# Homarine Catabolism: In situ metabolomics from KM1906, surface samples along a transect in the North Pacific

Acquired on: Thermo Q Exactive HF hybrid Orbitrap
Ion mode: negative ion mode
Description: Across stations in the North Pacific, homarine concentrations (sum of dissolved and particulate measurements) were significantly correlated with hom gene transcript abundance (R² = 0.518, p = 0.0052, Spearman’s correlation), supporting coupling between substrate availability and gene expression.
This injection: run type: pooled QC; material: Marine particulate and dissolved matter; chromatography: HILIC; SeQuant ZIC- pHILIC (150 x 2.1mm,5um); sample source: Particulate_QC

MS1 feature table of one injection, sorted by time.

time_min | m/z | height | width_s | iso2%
8.56 | 239.140 | 9.9e4 | 13 | -
8.56 | 242.176 | 9.8e4 | 18 | -
8.56 | 109.005 | 6.0e4 | 8 | -
8.56 | 187.061 | 5.3e4 | 17 | -
8.58 | 356.876 | 2.9e5 | 25 | -
8.58 | 283.130 | 1.4e5 | 17 | -
8.59 | 358.874 | 2.8e5 | 22 | -
8.59 | 138.874 | 2.7e5 | 16 | -
8.59 | 187.097 | 2.3e5 | 23 | -
8.59 | 354.878 | 1.1e5 | 23 | -
8.61 | 205.900 | 3.5e5 | 30 | -
8.61 | 230.952 | 2.6e5 | 20 | -
8.61 | 232.950 | 2.3e5 | 22 | -
8.61 | 203.903 | 1.9e5 | 27 | -
8.61 | 207.899 | 1.8e5 | 13 | -
8.61 | 61.001 | 1.4e5 | 14 | -
8.61 | 360.872 | 1.1e5 | 16 | -
8.62 | 175.061 | 2.3e5 | 17 | -
8.62 | 199.860 | 1.5e5 | 7 | -
8.62 | 355.862 | 1.2e5 | 17 | -
8.62 | 152.926 | 8.5e4 | 40 | -
8.62 | 175.871 | 5.7e4 | 22 | -
8.64 | 220.894 | 3.3e5 | 29 | -
8.64 | 357.859 | 2.0e5 | 16 | -
8.64 | 227.037 | 1.2e5 | 9 | -
8.64 | 216.780 | 1.1e5 | 31 | -
8.64 | 343.880 | 6.2e4 | 4 | -
8.64 | 169.098 | 5.1e4 | 14 | -
8.65 | 135.894 | 1.6e5 | 55 | -
8.65 | 168.836 | 1.1e5 | 43 | -
8.65 | 293.176 | 8.3e4 | 35 | -
8.65 | 165.019 | 8.0e4 | 23 | -
8.65 | 219.175 | 4.8e4 | 7 | -
8.67 | 91.029 | 1.9e5 | 7 | -
8.67 | 134.035 | 1.6e5 | 13 | -
8.67 | 201.858 | 1.6e5 | 11 | -
8.67 | 177.837 | 1.5e5 | 16 | -
8.67 | 130.040 | 1.3e5 | 6 | -
8.67 | 163.062 | 1.3e5 | 7 | -
8.67 | 82.029 | 1.3e5 | 8 | -
8.67 | 65.013 | 1.3e5 | 9 | -
8.67 | 136.051 | 1.3e5 | 5 | -
8.67 | 65.997 | 1.2e5 | 8 | -
8.67 | 132.953 | 1.2e5 | 18 | -
8.67 | 148.051 | 1.1e5 | 12 | -
8.67 | 110.035 | 1.1e5 | 5 | -
8.67 | 159.066 | 9.8e4 | 9 | -
8.67 | 118.040 | 9.1e4 | 8 | -
8.67 | 122.035 | 9.0e4 | 6 | -
8.67 | 105.045 | 8.9e4 | 18 | -
8.67 | 186.078 | 8.9e4 | 11 | -
8.67 | 150.066 | 8.6e4 | 8 | -
8.67 | 137.891 | 6.9e4 | 39 | -
8.67 | 298.889 | 6.9e4 | 12 | -
8.67 | 96.008 | 6.5e4 | 6 | -
8.68 | 132.056 | 3.4e5 | 6 | -
8.68 | 109.040 | 3.1e5 | 8 | -
8.68 | 145.051 | 2.2e5 | 13 | -
8.68 | 82.040 | 1.6e5 | 7 | -
8.68 | 92.024 | 1.5e5 | 12 | -
8.68 | 131.035 | 1.4e5 | 13 | -
8.68 | 120.056 | 1.3e5 | 13 | -
8.68 | 171.067 | 1.3e5 | 7 | -
8.68 | 179.867 | 1.0e5 | 20 | -
8.68 | 93.008 | 8.7e4 | 5 | -
8.68 | 133.051 | 8.7e4 | 10 | -
8.68 | 157.051 | 8.6e4 | 14 | -
8.68 | 265.738 | 8.5e4 | 14 | -
8.68 | 107.024 | 8.4e4 | 6 | -
8.68 | 137.035 | 7.9e4 | 11 | -
8.68 | 86.024 | 7.9e4 | 12 | -
8.68 | 138.066 | 7.1e4 | 6 | -
8.68 | 333.019 | 5.0e4 | 10 | -
8.70 | 114.935 | 8.0e4 | 30 | -
8.70 | 87.008 | 4.9e4 | 6 | -
8.71 | 222.784 | 2.2e5 | 21 | -
8.71 | 133.886 | 2.1e5 | 6 | -
8.71 | 377.866 | 1.4e5 | 19 | -
8.71 | 378.863 | 1.0e5 | 13 | -
8.71 | 152.995 | 7.5e4 | 12 | -
8.71 | 324.009 | 6.7e4 | 21 | -
8.71 | 452.846 | 5.7e4 | 9 | -
8.73 | 373.872 | 1.8e5 | 23 | -
8.73 | 256.060 | 1.7e5 | 25 | -
8.73 | 182.930 | 1.4e5 | 22 | -
8.73 | 289.070 | 1.3e5 | 9 | -
8.74 | 92.959 | 3.9e5 | 46 | -
8.74 | 130.956 | 2.2e5 | 109 | -
8.74 | 61.998 | 1.1e5 | 21 | -
8.74 | 221.787 | 8.2e4 | 20 | -
8.74 | 129.055 | 7.5e4 | 12 | -
8.74 | 194.059 | 6.6e4 | 11 | -
8.74 | 326.007 | 5.3e4 | 12 | -
8.74 | 156.873 | 4.9e4 | 12 | -
8.76 | 178.833 | 2.7e5 | 24 | -
8.76 | 230.904 | 2.6e5 | 22 | -
8.76 | 94.956 | 1.7e5 | 76 | -
8.76 | 177.869 | 1.4e5 | 26 | -
8.76 | 232.901 | 1.4e5 | 22 | -
8.76 | 296.891 | 7.1e4 | 7 | -
